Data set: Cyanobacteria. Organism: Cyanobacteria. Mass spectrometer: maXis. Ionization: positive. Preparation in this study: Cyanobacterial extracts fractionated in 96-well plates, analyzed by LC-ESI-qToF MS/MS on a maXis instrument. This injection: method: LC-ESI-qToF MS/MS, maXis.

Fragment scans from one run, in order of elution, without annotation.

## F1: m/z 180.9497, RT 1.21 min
162.973/10 159.004/8 141.959/29 140.999/5 122.096/7 116.004/9 114.985/7 105.983/6 102.999/7 102.004/7 101.941/6 101.003/100 97.970/10 92.919/6

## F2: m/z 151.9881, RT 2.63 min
150.128/100 148.081/6 136.128/6 136.111/10 135.105/24 134.095/9 132.002/10 126.090/6 126.014/7 125.058/12 125.005/12 117.992/6 106.991/7 105.075/7

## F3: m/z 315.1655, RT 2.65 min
315.161/71 313.213/100 313.172/91 295.293/61 271.988/66 256.957/68 245.072/61 242.081/66 237.110/60 222.095/63 207.030/59 195.039/65 134.979/66 123.116/60

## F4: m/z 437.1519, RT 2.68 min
435.281/100 435.164/40 434.281/95 419.098/36 401.162/34 361.302/38 357.240/40 347.034/41 317.996/36 300.996/37 296.207/36 283.077/35 183.073/35 175.082/49

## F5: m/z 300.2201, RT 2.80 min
279.011/54 268.032/53 266.198/59 257.244/94 240.985/69 235.140/54 220.099/71 203.157/54 190.973/51 177.099/54 171.120/53 162.971/60 143.090/57 140.145/100

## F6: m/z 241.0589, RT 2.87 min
239.150/55 218.083/43 215.037/48 211.078/74 202.075/42 198.989/64 180.983/57 180.048/48 177.049/42 162.973/100 159.041/58 127.033/56 105.036/46 91.055/45

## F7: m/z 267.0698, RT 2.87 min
265.037/71 248.141/71 245.049/64 237.085/67 233.119/100 193.096/74 190.119/64 159.077/61 150.062/60 138.983/63 133.094/61 126.124/66 122.915/64 77.985/67

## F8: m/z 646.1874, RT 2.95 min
631.304/10 630.295/44 629.300/29 628.297/100 596.266/14 311.254/10 280.108/22 245.136/15 244.129/21 238.097/15 217.140/12 216.140/14 124.044/10 110.103/9

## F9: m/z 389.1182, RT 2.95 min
387.275/55 373.199/45 359.180/100 358.175/62 357.192/56 343.205/46 341.175/44 325.182/70 299.157/53 287.159/57 211.150/46 209.133/45 149.024/66 125.095/57

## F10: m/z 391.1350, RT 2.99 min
389.192/58 376.193/75 375.219/40 373.191/42 361.198/62 359.213/64 359.183/67 357.205/80 357.164/45 317.172/40 287.163/100 269.142/48 243.130/51 206.125/49

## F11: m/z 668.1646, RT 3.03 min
633.321/41 632.315/100 601.292/24 588.284/28 587.253/21 585.252/32 576.257/30 423.193/26 422.191/79 340.162/23 339.152/88 325.138/24 295.120/26 249.078/37

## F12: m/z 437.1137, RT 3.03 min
435.290/54 435.233/86 434.284/68 434.220/60 419.203/40 361.241/48 358.210/100 347.175/40 261.147/73 248.144/44 178.017/40 163.109/63 151.038/74 144.115/42

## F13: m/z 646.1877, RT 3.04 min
631.302/11 630.298/33 629.302/29 628.299/100 280.108/4 276.159/8 244.131/6 224.047/5

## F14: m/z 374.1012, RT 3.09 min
358.232/82 358.206/86 357.197/100 345.206/62 343.184/65 342.181/77 341.171/82 300.155/63 273.191/65 228.093/57 214.151/60 164.044/61 126.023/57 117.022/60

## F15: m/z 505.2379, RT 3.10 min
503.301/85 503.218/78 485.679/78 463.232/100 459.654/73 385.150/78 376.104/97 364.034/78 310.079/73 276.934/83 263.138/70 229.101/77 107.085/93 85.103/83

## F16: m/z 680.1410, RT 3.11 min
666.253/17 665.255/32 664.255/81 663.261/59 662.258/100 646.326/16 282.107/19 280.108/47 245.145/26 244.133/26 226.041/17 225.047/16 224.045/30 116.069/19

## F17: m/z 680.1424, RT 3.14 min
666.256/9 665.259/21 664.257/69 663.262/40 662.261/100 280.109/15 276.158/8 244.135/8 226.045/5 224.047/15 218.054/5 189.081/5

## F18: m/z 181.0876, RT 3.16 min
178.056/33 163.111/100 145.100/62 140.998/31 137.980/38 136.121/29 128.946/31 121.101/53 115.024/39 109.117/34 107.085/42 105.071/32 101.004/44 55.070/29

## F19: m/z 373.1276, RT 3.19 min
371.185/20 358.210/14 355.190/30 342.170/30 341.172/100 315.192/14 315.158/21 233.131/14 205.133/15 173.062/15 159.116/23 155.994/14 151.080/17 124.047/15

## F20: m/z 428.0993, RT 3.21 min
414.195/67 406.099/65 282.107/61 281.193/76 247.135/61 215.122/64 209.128/67 206.048/100 204.857/63 143.090/61 142.032/61 139.034/70 138.090/79 137.098/70

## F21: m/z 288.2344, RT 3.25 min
286.307/100 271.169/85 268.234/70 242.115/100 241.128/88 211.909/68 200.099/70 197.129/69 187.088/71 161.093/74 156.101/79 151.077/85 143.049/74 121.106/68

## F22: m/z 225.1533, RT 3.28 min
223.134/21 223.064/69 208.034/32 207.032/58 204.088/23 179.067/20 163.166/20 151.112/25 147.115/18 143.118/19 141.012/21 139.963/18 105.070/68 105.034/100

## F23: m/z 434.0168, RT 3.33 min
432.201/15 432.102/100 431.209/16 304.162/19 303.151/20 301.176/21 259.132/17 209.046/19 208.050/49 206.050/33 141.047/19 139.029/25 113.015/14 105.070/24

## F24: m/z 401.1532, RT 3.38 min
399.320/52 399.214/76 399.128/82 398.121/82 357.199/57 342.210/57 341.203/100 326.136/82 256.119/41 208.062/39 170.075/50 141.048/49 119.089/41 101.065/44

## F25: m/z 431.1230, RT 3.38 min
403.211/16 371.176/20 302.186/20 301.179/19 261.147/17 233.115/21 208.045/47 206.048/100 175.005/25 170.070/17 141.045/53 139.031/17 113.018/22 105.071/33

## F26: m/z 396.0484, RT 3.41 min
394.177/31 301.216/44 208.072/29 185.136/30 170.104/36 170.075/100 143.045/49 141.047/83 135.087/29 135.002/33 113.015/33 106.075/34 105.087/30 105.070/71

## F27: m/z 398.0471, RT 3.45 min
396.232/60 396.117/63 379.113/32 355.188/41 341.208/100 197.138/29 185.137/27 172.087/47 170.075/40 156.104/27 153.095/27 141.071/26 113.013/43 105.071/44

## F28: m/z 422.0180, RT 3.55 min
420.102/100 419.272/14 390.166/9 389.227/8 383.098/11 294.989/8 211.142/12 196.047/40 194.049/64 184.030/9 158.073/9 122.102/12 115.032/11 105.071/13

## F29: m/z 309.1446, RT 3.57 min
307.256/50 307.188/100 293.213/80 291.248/53 289.179/54 276.209/61 273.152/55 252.910/50 233.119/52 227.076/59 221.124/99 177.089/56 163.148/52 101.063/53

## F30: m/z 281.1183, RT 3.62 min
265.175/10 247.164/10 240.201/10 235.124/10 213.093/8 208.103/15 207.098/100 207.060/8 181.083/12 177.041/8 166.093/10 155.099/8 125.098/8 121.063/18

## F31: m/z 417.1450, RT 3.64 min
415.245/25 400.221/81 399.212/16 386.198/16 385.198/74 383.222/21 382.095/23 380.096/43 358.205/30 357.205/100 339.189/32 325.176/27 281.166/20 243.132/23

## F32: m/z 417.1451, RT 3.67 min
415.246/17 415.210/14 400.221/100 399.212/26 385.198/71 383.216/27 358.208/28 357.202/98 344.192/16 343.186/20 341.205/27 326.179/18 325.178/24 304.159/15

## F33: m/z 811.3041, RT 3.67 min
419.234/4 418.225/22 417.225/100 400.222/8 385.196/9 383.215/6 357.202/17 343.185/7 325.177/8 257.151/5

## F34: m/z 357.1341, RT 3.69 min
355.189/17 339.194/10 336.258/9 326.188/12 325.173/27 315.144/9 282.177/21 281.171/100 279.122/16 242.166/11 207.098/15 165.089/8 123.123/10 97.062/8

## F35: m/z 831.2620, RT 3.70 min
577.230/5 439.202/7 438.200/35 437.192/100 435.289/7 435.201/5 434.282/6 433.222/9 433.192/6 433.096/4 417.229/21 379.177/5 355.186/5 293.212/4

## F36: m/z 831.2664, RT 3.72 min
439.196/12 438.195/33 437.192/100 435.199/5 434.286/7 434.217/6 434.086/4 418.231/8 417.225/12

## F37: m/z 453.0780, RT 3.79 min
453.076/90 450.227/100 418.234/71 418.052/84 379.189/71 372.979/71 328.903/79 270.132/71 241.068/73 225.084/73 196.059/75 162.022/86 160.098/71 139.033/75

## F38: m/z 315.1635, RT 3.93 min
313.208/100 313.174/67 281.195/51 279.155/41 254.185/35 243.177/35 237.193/36 234.995/35 233.107/36 217.153/57 203.145/44 187.147/41 151.110/57 118.950/34

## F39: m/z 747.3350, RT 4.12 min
386.238/24 385.235/100 325.213/12

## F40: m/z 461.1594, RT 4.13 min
459.251/12 399.217/6 386.235/22 385.236/100 364.130/7 325.210/16 312.109/6 240.999/6 171.113/7 160.092/7 156.047/7 145.104/8 107.078/7 79.073/6

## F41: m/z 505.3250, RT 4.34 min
503.272/62 488.421/62 469.387/88 407.156/59 366.173/61 355.258/59 329.143/100 315.188/59 248.945/65 231.094/70 174.128/75 165.168/60 151.156/74 121.104/61

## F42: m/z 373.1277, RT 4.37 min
329.126/8 327.204/8 294.212/11 293.207/100 272.207/8 266.111/8 242.098/8 217.051/8 201.126/7 190.075/7 179.020/7 162.032/9 149.006/8 106.053/7

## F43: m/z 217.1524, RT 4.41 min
199.064/79 173.153/100 168.084/56 167.087/60 167.040/59 162.978/63 153.024/84 149.135/53 149.055/53 135.123/57 124.124/68 119.082/54 118.047/59 86.054/57

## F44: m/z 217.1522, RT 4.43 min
215.091/70 214.082/68 206.118/72 201.053/66 199.057/100 179.091/66 175.079/82 174.075/66 173.153/78 162.131/72 159.012/91 155.119/64 148.099/66 129.094/75

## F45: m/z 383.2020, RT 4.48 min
367.196/28 343.238/25 325.211/100 283.096/65 274.087/23 248.142/21 242.094/30 214.073/22 207.036/26 187.156/23 181.159/22 171.009/48 157.999/43 140.991/23

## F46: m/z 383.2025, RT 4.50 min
381.260/22 360.248/21 341.210/27 326.216/27 325.215/93 284.109/26 283.098/100 280.123/20 279.111/21 211.066/20 201.005/22 176.119/20 157.999/31 125.100/20

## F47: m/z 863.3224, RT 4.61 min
820.954/6 658.890/6 527.100/6 482.140/6 444.241/24 443.239/100 391.123/7 384.214/14 383.219/23 365.138/7 329.242/6 276.985/7 223.129/6 175.048/7

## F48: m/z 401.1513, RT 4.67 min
399.218/9 391.146/5 386.230/5 385.231/6 343.224/10 342.209/28 341.208/100 326.223/5 263.168/5 257.112/8 220.149/5 163.112/5 159.112/5 71.961/5

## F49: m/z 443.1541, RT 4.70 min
441.297/7 402.231/11 401.233/31 385.229/6 384.221/26 383.219/100 341.212/11 325.173/8 324.206/6 323.198/14 309.201/11 251.193/6 245.109/7 227.094/7

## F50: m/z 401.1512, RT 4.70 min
399.207/11 386.262/8 350.114/7 342.212/22 341.207/100 316.923/6 233.122/7 207.134/7 197.058/6 177.087/10 151.078/6 125.029/7 117.072/7 96.047/7

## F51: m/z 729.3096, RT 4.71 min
461.249/5 445.248/10 444.241/30 443.240/100 402.239/4 401.230/6 385.225/7 384.222/17 383.220/67 324.205/5 323.196/9 310.210/13 309.203/77 235.129/6

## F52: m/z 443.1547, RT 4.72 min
401.230/12 385.224/8 384.223/20 383.220/100 323.199/6 251.201/5

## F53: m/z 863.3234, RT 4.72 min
445.247/5 444.243/23 443.241/100 384.222/14 383.220/55 323.199/8

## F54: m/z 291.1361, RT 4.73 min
289.154/100 275.201/11 274.124/15 273.218/20 234.098/11 233.090/16 211.061/14 194.114/10 165.122/14 161.140/10 160.135/16 144.092/11 140.107/17 105.072/17

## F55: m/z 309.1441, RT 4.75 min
307.155/6 292.197/4 291.193/16 268.228/6 249.145/6 235.130/24 233.186/5 195.096/8 167.104/13 166.095/11 165.091/5 150.096/9 149.094/100

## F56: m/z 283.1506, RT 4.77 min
265.196/86 255.211/64 243.132/77 241.197/59 241.155/100 201.128/66 187.148/70 185.130/99 171.115/84 157.104/57 153.076/66 145.117/63 145.102/77 119.085/92

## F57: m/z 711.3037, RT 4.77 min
444.245/14 443.240/43 384.219/6 383.219/18 323.197/7 292.195/25 291.193/100 289.153/19

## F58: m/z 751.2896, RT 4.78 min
444.248/12 443.238/51 384.223/15 383.219/40 335.214/16 334.207/45 333.203/100 331.184/50 315.193/11 313.175/15 283.207/10 257.110/9 247.160/9 246.156/15

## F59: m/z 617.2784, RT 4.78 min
405.207/8 350.156/8 348.152/11 333.203/45 333.131/9 332.186/19 331.186/100 313.177/8 309.203/39 291.188/11 246.157/16 235.132/16 229.075/16 217.083/11

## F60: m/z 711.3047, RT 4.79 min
444.243/12 443.240/36 383.219/11 293.199/4 292.196/21 291.194/100 289.153/15
